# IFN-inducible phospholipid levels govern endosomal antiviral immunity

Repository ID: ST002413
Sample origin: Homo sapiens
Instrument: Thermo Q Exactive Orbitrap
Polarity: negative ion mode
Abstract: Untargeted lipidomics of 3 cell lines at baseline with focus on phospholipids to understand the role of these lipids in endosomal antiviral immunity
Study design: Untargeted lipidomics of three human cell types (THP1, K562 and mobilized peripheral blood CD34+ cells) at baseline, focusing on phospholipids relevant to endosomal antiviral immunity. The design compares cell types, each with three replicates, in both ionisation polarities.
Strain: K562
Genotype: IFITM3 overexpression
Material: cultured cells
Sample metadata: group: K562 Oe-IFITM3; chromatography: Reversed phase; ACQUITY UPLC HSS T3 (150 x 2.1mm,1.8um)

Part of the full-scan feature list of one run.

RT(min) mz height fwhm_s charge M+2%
8.95 200.137 4.1e3 8 - -
8.96 397.334 9.5e3 4 - -
8.96 387.028 5.0e3 9 - -
8.96 562.226 4.2e3 4 - -
8.98 205.928 5.8e3 16 - -
8.98 283.249 4.4e3 16 - -
8.98 171.885 4.0e3 9 - -
8.99 545.284 4.5e3 6 - -
9.00 206.007 5.8e3 33 - -
9.00 471.335 5.2e3 5 - -
9.00 172.098 4.0e3 6 - -
9.01 1280.002 1.3e4 310 - -
9.01 237.951 6.0e3 118 - -
9.01 162.940 4.9e3 18 - -
9.01 311.136 4.3e3 16 - -
9.01 158.090 4.0e3 5 - -
9.01 288.949 4.0e3 9 - -
9.01 229.110 3.8e3 11 - -
9.02 480.312 1.5e4 5 - -
9.02 250.146 8.9e3 18 - -
9.04 237.150 4.9e3 5 - -
9.04 453.306 4.1e3 10 - -
9.05 389.293 3.0e4 5 1 -
9.05 375.277 2.1e4 5 - -
9.05 305.250 1.2e4 5 - -
9.05 701.418 5.6e3 19 - -
9.05 425.183 4.5e3 8 - -
9.05 209.155 4.2e3 14 - -
9.05 473.284 4.0e3 3 - -
9.05 481.316 4.0e3 2 - -
9.05 847.630 3.9e3 4 - -
9.06 1165.991 6.3e3 14 - -
9.07 295.139 4.9e3 32 - -
9.07 786.532 4.6e3 22 - -
9.08 449.272 9.2e3 8 - -
9.08 157.901 6.4e3 142 - -
9.08 311.137 5.8e3 10 - -
9.08 569.232 5.6e3 9 - -
9.08 305.024 5.2e3 12 - -
9.08 223.020 4.4e3 20 - -
9.10 473.213 1.3e4 7 - -
9.10 434.171 1.1e4 7 - -
9.10 521.268 1.1e4 9 - -
9.10 520.179 1.0e4 10 - -
9.10 499.185 9.2e3 5 - -
9.10 555.220 7.4e3 10 - -
9.10 553.179 6.5e3 61 - -
9.10 192.103 5.7e3 23 - -
9.10 309.281 5.0e3 26 - -
9.10 153.055 4.9e3 10 - -
9.10 285.208 4.8e3 15 - -
9.10 207.139 4.7e3 50 - -
9.10 495.142 4.4e3 24 - -
9.11 473.172 3.2e4 22 1 -
9.11 313.193 3.2e4 6 - -
9.11 511.475 3.1e4 4 - -
9.11 615.461 2.9e4 4 - -
9.11 422.216 2.4e4 6 - -
9.11 729.414 2.0e4 5 1 -
9.11 417.181 2.0e4 6 - -
9.11 359.086 1.8e4 10 - -
9.11 256.223 1.8e4 6 - -
9.11 519.178 1.7e4 10 - -
9.11 316.892 1.5e4 7 - -
9.11 272.884 1.4e4 27 - -
9.11 353.165 1.4e4 5 - -
9.11 413.224 1.4e4 8 - -
9.11 399.208 1.3e4 7 - -
9.11 537.349 1.3e4 5 - -
9.11 361.249 1.3e4 7 - -
9.11 601.445 1.2e4 4 - -
9.11 408.201 1.2e4 4 - -
9.11 627.417 1.2e4 8 - -
9.11 628.417 1.1e4 5 - -
9.11 353.211 9.9e3 4 - -
9.11 435.169 8.5e3 4 - -
9.11 429.200 8.3e3 8 - -
9.11 517.218 8.1e3 62 - -
9.11 504.219 8.1e3 5 - -
9.11 481.212 8.0e3 6 - -
9.11 237.872 7.6e3 10 - -
9.11 500.183 7.5e3 5 - -
9.11 269.152 7.3e3 10 - -
9.11 533.194 7.2e3 34 - -
9.11 239.130 6.9e3 70 - -
9.11 419.176 6.3e3 6 - -
9.11 393.269 6.1e3 4 - -
9.11 486.167 6.1e3 10 - -
9.11 325.313 6.0e3 104 - -
9.11 313.932 5.8e3 38 - -
9.11 209.119 5.6e3 58 - -
9.11 168.103 5.6e3 34 - -
9.11 234.873 5.4e3 32 - -
9.11 516.175 4.7e3 9 - -
9.11 215.005 4.5e3 131 - -
9.11 1380.999 4.4e3 10 - -
9.13 657.374 1.9e4 5 - -
9.13 255.658 1.6e4 8 - -
9.13 487.229 1.6e4 8 - -
9.13 771.461 1.6e4 6 1 -
9.13 418.178 1.3e4 7 - -
9.13 461.100 1.2e4 11 - -
9.13 395.196 1.1e4 8 - -
9.13 176.895 1.0e4 8 - -
9.13 603.409 7.8e3 4 - -
9.13 489.303 6.7e3 12 - -
9.13 356.186 6.4e3 4 - -
9.13 507.150 5.8e3 44 - -
9.13 411.096 5.7e3 6 - -
9.13 254.814 5.7e3 8 - -
9.13 236.097 5.5e3 42 - -
9.13 180.859 5.1e3 7 - -
9.13 178.859 5.0e3 12 - -
9.13 181.087 5.0e3 10 - -
9.13 533.139 4.9e3 7 - -
9.13 242.185 4.8e3 12 - -
9.13 237.187 4.0e3 10 - -
9.16 531.331 2.9e4 7 - -
9.16 227.129 8.8e3 16 - -
9.16 237.150 5.9e3 9 - -
9.16 325.169 5.7e3 11 - -
9.16 288.949 4.4e3 22 - -
9.17 248.974 3.0e4 426 - -
9.17 393.287 1.7e4 120 - -
9.17 789.551 1.0e4 88 - -
9.17 575.186 7.7e3 10 - -
9.17 506.293 7.3e3 9 - -
9.17 222.952 5.7e3 28 - -
9.17 180.923 5.4e3 20 - -
9.19 437.109 7.8e3 17 - -
9.19 253.146 5.7e3 20 - -
9.19 391.023 4.5e3 9 - -
9.21 223.029 2.6e4 4 - -
9.21 393.297 1.7e4 115 - -
9.21 239.060 1.4e4 4 - -
9.21 365.248 1.2e4 4 - -
9.21 585.513 1.1e4 3 - -
9.21 160.072 7.1e3 33 - -
9.21 655.395 6.1e3 5 - -
9.21 448.140 5.9e3 21 - -
9.21 683.317 5.7e3 21 - -
9.21 307.079 5.6e3 7 - -
9.21 651.342 5.5e3 23 - -
9.21 227.042 4.1e3 6 - -
9.22 509.149 1.2e4 49 - -
9.23 229.145 6.5e3 51 - -
9.23 160.979 5.7e3 18 - -
9.23 257.213 5.2e3 5 - -
9.23 367.360 5.0e3 15 - -
9.24 833.614 5.4e3 6 - -
9.24 298.944 5.1e3 10 - -
9.24 494.214 4.9e3 6 - -
9.24 159.066 4.8e3 4 - -
9.24 350.042 3.8e3 7 - -
9.25 474.312 1.2e4 6 - -
9.25 215.129 5.2e3 24 - -
9.25 297.145 4.0e3 7 - -
9.25 236.978 3.7e3 7 - -
9.27 491.320 1.5e4 17 - -
9.27 223.134 5.5e3 44 - -
9.27 215.005 3.9e3 13 - -
9.28 325.170 5.5e3 5 - -
9.29 333.230 2.5e4 4 - -
9.29 211.064 5.7e3 22 - -
9.29 397.161 5.4e3 13 - -
9.29 265.218 4.8e3 15 - -
9.29 225.114 3.8e3 7 - -
9.30 1479.989 1.2e4 9 - -
9.30 165.067 4.5e3 4 - -
9.30 237.187 4.2e3 6 - -
9.31 255.161 5.0e3 4 - -
9.31 158.893 3.8e3 3 - -
9.32 355.287 3.2e4 5 - -
9.32 485.350 1.1e4 5 - -
9.32 180.879 6.8e3 18 - -
9.32 470.270 5.7e3 20 - -
9.32 214.153 5.5e3 19 - -
9.32 485.166 4.5e3 18 - -
9.33 293.250 8.2e3 33 - -
9.33 353.308 6.9e3 12 - -
9.33 511.149 5.8e3 30 - -
9.33 522.326 4.4e3 3 - -
9.34 381.176 2.7e4 5 1 -
9.34 363.253 2.5e4 5 1 -
9.34 476.327 6.6e3 33 - -
9.34 367.233 6.2e3 10 - -
9.34 327.256 5.6e3 14 - -
9.34 284.992 5.2e3 17 - -
9.34 285.208 5.0e3 4 - -
9.34 478.151 4.7e3 6 - -
9.34 313.240 4.2e3 6 - -
9.34 158.090 4.2e3 3 - -
9.34 241.120 3.8e3 7 - -
9.35 349.237 2.8e4 5 1 -
9.35 521.268 2.1e4 4 - -
9.35 613.526 2.1e4 6 1 -
9.35 366.228 1.4e4 6 - -
9.35 537.169 1.0e4 49 - -
9.35 431.241 8.4e3 5 - -
9.35 377.238 6.0e3 4 - -
9.35 205.597 5.9e3 5 - -
9.35 1380.995 5.8e3 8 - -
9.35 296.261 4.3e3 7 - -
9.35 204.925 4.2e3 6 - -
9.37 172.958 1.5e4 201 - -
9.37 305.024 5.8e3 6 - -
9.37 225.125 4.7e3 6 - -
9.37 160.935 4.2e3 14 - -
9.37 232.062 3.9e3 14 - -
9.38 405.270 5.0e3 12 - -
9.38 209.119 4.3e3 4 - -
9.40 311.152 4.9e3 6 - -
9.41 342.200 7.3e3 17 - -
9.41 356.290 7.0e3 10 - -
9.41 465.129 7.0e3 83 - -
9.41 417.183 5.6e3 10 - -
9.41 182.989 4.8e3 18 - -
9.41 445.224 4.5e3 12 - -
9.41 315.182 4.2e3 11 - -
9.42 536.168 2.4e4 101 - -
9.42 557.205 5.2e3 9 - -
9.42 411.096 4.7e3 3 - -
9.42 538.321 4.5e3 3 - -
9.42 198.904 4.3e3 12 - -
9.42 806.594 3.9e3 8 - -
9.42 202.983 3.9e3 14 - -
9.43 311.136 6.2e3 29 - -
9.43 158.082 5.4e3 41 - -
9.43 181.098 4.8e3 18 - -
9.43 209.155 4.6e3 6 - -
9.43 805.626 4.3e3 5 - -
9.43 228.169 3.9e3 5 - -
9.44 313.193 4.7e3 9 - -
9.44 237.150 4.6e3 13 - -
9.45 559.362 1.4e4 3 - -
9.45 420.325 4.9e3 16 - -
9.45 545.347 4.2e3 4 - -
9.46 473.245 5.4e3 9 - -
9.46 684.429 3.8e3 3 - -
9.47 282.245 1.1e4 452 1 -
9.47 492.323 6.7e3 30 - -
9.47 501.346 6.5e3 2 - -
9.47 195.139 4.8e3 39 - -
9.47 223.020 4.5e3 4 - -
9.47 434.340 4.2e3 6 - -
9.47 158.893 4.0e3 5 - -
9.47 255.216 4.0e3 8 - -
9.48 192.103 5.0e3 26 - -
9.48 243.161 4.5e3 10 - -
9.48 646.296 3.9e3 8 - -
9.48 241.120 3.8e3 2 - -
9.49 593.162 5.6e3 19 - -
9.49 453.306 5.1e3 6 - -
9.49 521.329 4.9e3 21 - -
9.49 156.990 3.7e3 6 - -
9.50 369.302 5.9e3 8 - -
9.50 255.136 5.4e3 15 - -
9.50 257.213 5.1e3 3 - -
9.50 242.185 4.0e3 3 - -
9.51 472.242 1.8e4 189 - -
9.51 464.316 6.5e3 4 - -
9.51 193.087 5.1e3 14 - -
9.51 311.224 4.8e3 18 - -
9.51 313.240 4.7e3 9 - -
9.52 702.600 4.6e3 5 - -
9.53 469.268 1.4e4 167 - -
9.53 183.114 5.0e3 13 - -
9.53 162.940 4.9e3 32 - -
9.53 299.160 4.8e3 5 - -
9.55 697.441 6.6e3 19 - -
9.55 169.098 6.2e3 25 - -
9.55 268.237 4.9e3 3 - -
9.55 804.579 4.4e3 8 - -
9.55 409.247 1.7e4 125 - -
9.55 583.301 4.7e3 10 - -
9.55 639.183 4.4e3 11 - -
9.55 385.141 4.4e3 7 - -
9.55 524.095 4.1e3 4 - -
9.55 285.208 4.1e3 7 - -
9.57 538.166 6.0e3 65 - -
9.57 181.087 4.4e3 9 - -
9.57 387.116 4.0e3 10 - -
9.58 538.321 7.5e3 8 - -
9.58 656.193 7.1e3 19 - -
9.58 265.012 5.2e3 13 - -
9.58 159.066 4.9e3 8 - -
9.58 600.254 4.8e3 12 - -
9.58 411.350 4.7e3 8 - -
9.59 499.366 6.0e3 10 - -
9.59 311.151 5.5e3 6 - -
9.59 439.286 5.2e3 11 - -
9.59 237.150 5.1e3 16 - -
9.59 423.163 4.6e3 5 - -
9.59 158.090 4.3e3 4 - -
9.59 182.950 4.0e3 7 - -
9.59 307.079 4.0e3 9 - -
9.61 455.252 1.3e4 232 - -
9.61 449.272 5.7e3 4 - -
9.61 168.103 5.2e3 3 - -
9.61 470.270 4.1e3 8 - -
9.61 271.942 3.9e3 4 - -
9.62 573.378 5.4e3 3 - -
9.62 425.112 5.2e3 6 - -
9.62 489.303 4.8e3 9 - -
9.62 152.071 4.4e3 9 - -
9.62 228.161 4.4e3 7 - -
9.62 560.312 4.3e3 5 - -
9.63 342.200 5.2e3 11 - -
9.63 201.113 5.1e3 7 - -
9.63 642.381 5.1e3 6 - -
9.63 492.167 5.0e3 13 - -
9.63 223.935 4.2e3 10 - -
9.63 279.165 4.1e3 25 - -
9.63 561.308 4.1e3 9 - -
9.64 760.383 4.0e3 11 - -
9.65 223.020 5.4e3 9 - -
9.65 595.373 5.3e3 6 - -
9.65 641.270 4.3e3 7 - -
9.65 193.087 3.7e3 4 - -
9.67 189.861 5.7e3 32 - -
9.67 302.964 5.0e3 10 - -
9.67 524.095 4.7e3 8 - -
9.67 313.193 4.4e3 15 - -
9.68 303.234 6.7e3 5 - -
9.68 373.012 5.3e3 8 - -
9.68 806.594 5.0e3 9 - -
9.68 243.909 3.7e3 11 - -
9.69 229.181 6.5e3 16 - -
9.69 243.197 4.8e3 32 - -
9.69 156.066 4.3e3 10 - -
9.69 182.950 4.3e3 6 - -
9.69 474.340 3.8e3 7 - -
9.70 241.120 5.2e3 26 - -
9.70 182.989 4.3e3 11 - -
9.72 1165.991 6.9e3 31 - -
9.72 708.530 5.2e3 4 - -
9.73 307.266 2.6e4 6 - -
9.73 180.859 5.1e3 40 - -
9.75 466.262 9.1e3 8 - -
9.75 281.214 6.4e3 123 - -
9.75 185.911 6.3e3 73 - -
9.75 229.145 5.8e3 18 - -
9.75 238.914 4.9e3 9 - -
9.75 207.139 4.5e3 24 - -
9.75 209.119 4.4e3 6 - -
9.75 158.939 4.2e3 8 - -
9.75 159.066 4.2e3 8 - -
9.75 786.532 3.8e3 8 - -
9.76 243.161 4.8e3 13 - -
9.76 299.160 4.6e3 8 - -
9.76 234.873 4.3e3 6 - -
9.76 176.826 4.2e3 7 - -
9.76 684.319 4.1e3 8 - -
9.76 228.169 4.1e3 9 - -
9.77 255.247 9.0e3 7 - -
9.77 214.153 3.8e3 5 - -
9.77 172.142 3.8e3 9 - -
9.78 555.318 2.4e4 10 - -
9.78 552.344 9.2e3 8 - -
9.78 656.194 8.2e3 24 - -
9.78 255.136 6.1e3 21 - -
9.78 160.979 4.1e3 16 - -
9.79 538.327 1.0e4 5 - -
9.79 269.152 5.1e3 5 - -
9.79 203.991 5.1e3 14 - -
9.79 371.126 4.4e3 14 - -
9.79 197.093 4.2e3 5 - -
9.81 178.880 1.6e4 83 - -
9.81 208.940 5.6e3 10 - -
9.81 220.955 5.4e3 43 - -
9.81 367.360 5.2e3 21 - -
9.81 489.304 4.8e3 5 - -
9.81 162.034 3.8e3 41 - -
9.82 599.253 1.0e4 47 - -
9.82 513.382 9.4e3 3 - -
9.82 1105.971 7.4e3 18 - -
9.82 1205.963 7.1e3 21 - -
9.82 616.322 6.9e3 11 - -
9.82 180.879 6.8e3 25 - -
9.82 454.107 5.2e3 6 - -
9.82 238.949 5.0e3 18 - -
9.82 237.872 4.7e3 5 - -
9.82 251.203 4.6e3 10 - -
9.82 373.012 4.6e3 12 - -
9.82 205.928 4.0e3 7 - -
9.82 330.965 3.9e3 9 - -
9.82 202.983 3.9e3 16 - -
9.83 580.214 1.0e4 60 - -
9.83 1165.992 6.4e3 29 - -
9.83 631.350 4.4e3 11 - -
9.83 227.208 3.8e3 10 - -
9.84 490.298 1.0e4 7 - -
9.84 425.112 6.1e3 9 - -
9.84 847.630 4.6e3 12 - -
9.84 593.162 4.2e3 17 - -
9.84 560.313 3.8e3 5 - -
9.86 232.062 5.3e3 12 - -
9.86 439.286 5.3e3 5 - -
9.86 158.893 5.2e3 7 - -
9.86 195.139 5.1e3 7 - -
